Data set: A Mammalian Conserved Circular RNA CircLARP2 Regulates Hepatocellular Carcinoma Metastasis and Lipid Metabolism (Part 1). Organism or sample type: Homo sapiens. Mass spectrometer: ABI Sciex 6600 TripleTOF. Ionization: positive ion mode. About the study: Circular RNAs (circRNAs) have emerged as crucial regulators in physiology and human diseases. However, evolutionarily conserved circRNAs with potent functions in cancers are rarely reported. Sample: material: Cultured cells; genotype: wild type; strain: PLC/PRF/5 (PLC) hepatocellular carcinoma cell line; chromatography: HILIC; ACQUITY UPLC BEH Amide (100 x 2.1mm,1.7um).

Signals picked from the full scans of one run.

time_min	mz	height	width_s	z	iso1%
1.68	359.132	4.0e3	14	-	-
1.69	160.041	2.5e3	27	-	-
1.71	84.044	5.5e3	16	-	-
1.72	167.081	3.2e3	29	-	-
1.74	218.091	7.4e3	35	-	-
1.74	242.283	4.2e3	7	1	19
1.75	148.038	7.0e3	66	-	-
1.75	157.075	4.2e3	50	-	-
1.75	116.070	3.0e3	10	-	-
1.76	123.055	4.7e3	18	-	-
1.76	330.244	2.8e3	22	1	32
1.76	260.221	2.7e3	11	-	-
1.76	207.123	2.6e3	35	-	-
1.76	310.310	2.3e3	35	-	-
1.76	272.185	2.3e3	12	-	-
1.77	171.083	1.3e4	29	-	-
1.77	267.145	1.2e4	21	1	16
1.77	244.263	6.7e3	6	1	19
1.77	459.278	5.3e3	16	1	27
1.78	153.073	7.4e3	27	-	-
1.78	246.151	2.6e3	12	-	-
1.79	477.305	6.5e3	9	1	26
1.81	74.059	6.6e3	11	-	-
1.81	214.251	3.7e3	7	-	-
1.82	350.291	2.4e3	7	-	-
1.84	246.205	1.0e4	11	1	16
1.85	348.308	3.2e3	7	1	25
1.87	300.289	1.4e4	6	1	22
1.87	60.044	3.4e3	42	-	-
1.87	747.574	2.8e3	9	-	-
1.88	748.533	3.5e3	7	-	-
1.88	172.085	2.5e3	40	-	-
1.89	280.264	6.2e3	6	-	-
1.89	208.169	2.6e3	13	-	-
1.90	266.172	5.1e3	11	-	-
1.90	314.341	2.9e3	24	1	23
1.90	832.581	2.9e3	22	-	-
1.91	304.298	3.3e3	5	1	29
1.93	520.330	2.2e4	11	1	26
1.93	244.189	6.5e3	13	1	19
1.93	770.599	4.2e3	10	-	-
1.93	807.568	3.9e3	19	-	-
1.93	503.302	2.8e3	11	1	32
1.94	312.361	4.0e3	5	1	25
1.94	254.247	3.4e3	9	-	-
1.96	246.240	2.6e3	13	-	-
1.96	815.631	2.3e3	11	-	-
1.97	284.330	9.8e3	6	1	23
1.97	806.565	8.2e3	16	-	-
2.03	772.584	7.6e3	15	1	52
2.03	775.598	2.8e3	19	1	33
2.04	564.357	1.4e4	11	1	26
2.04	748.573	3.0e3	6	-	-
2.04	302.301	2.7e3	9	-	-
2.06	267.126	6.2e3	8	-	-
2.06	340.256	2.6e3	11	1	36
2.08	208.117	5.8e3	25	1	14
2.09	719.573	7.2e3	13	-	-
2.10	730.535	9.4e3	11	1	50
2.10	690.541	3.3e3	15	-	-
2.10	168.095	2.9e3	11	-	-
2.11	292.179	1.1e4	7	1	27
2.11	309.326	5.0e3	4	-	-
2.12	387.266	7.1e3	14	-	-
2.12	194.066	2.6e3	13	-	-
2.14	754.534	1.2e4	15	1	41
2.14	770.507	3.1e3	16	-	-
2.14	362.183	2.4e3	5	-	-
2.15	246.152	6.3e3	20	-	-
2.15	400.341	4.6e3	35	-	-
2.15	144.173	4.3e3	8	-	-
2.15	720.550	3.3e3	15	-	-
2.16	706.535	1.7e4	9	1	43
2.16	608.382	1.0e4	9	1	29
2.16	704.522	8.4e3	8	1	46
2.16	256.299	6.6e3	4	1	22
2.16	214.252	2.3e3	6	-	-
2.17	314.340	1.5e4	4	1	27
2.17	368.134	1.2e4	13	-	-
2.17	281.295	7.4e3	6	-	-
2.17	675.540	3.3e3	45	-	-
2.19	312.324	7.4e3	4	-	-
2.19	212.163	2.7e3	7	-	-
2.20	160.042	1.3e4	11	1	8
2.20	335.104	1.2e4	12	1	21
2.20	303.172	9.3e3	31	1	21
2.20	678.503	4.5e3	9	1	46
2.21	228.269	9.4e3	4	1	18
2.21	725.550	4.1e3	16	-	-
2.21	236.077	4.0e3	12	1	15
2.22	357.086	6.5e3	9	1	22
2.22	389.112	6.1e3	10	-	-
2.22	369.130	3.5e3	15	1	23
2.23	176.070	8.8e3	11	1	13
2.23	162.148	2.5e3	9	-	-
2.26	270.315	1.3e4	4	1	22
2.26	272.294	8.3e3	4	1	20
2.27	200.235	9.5e3	4	1	14
2.27	334.294	8.8e3	5	1	19
2.27	652.409	6.7e3	9	1	30
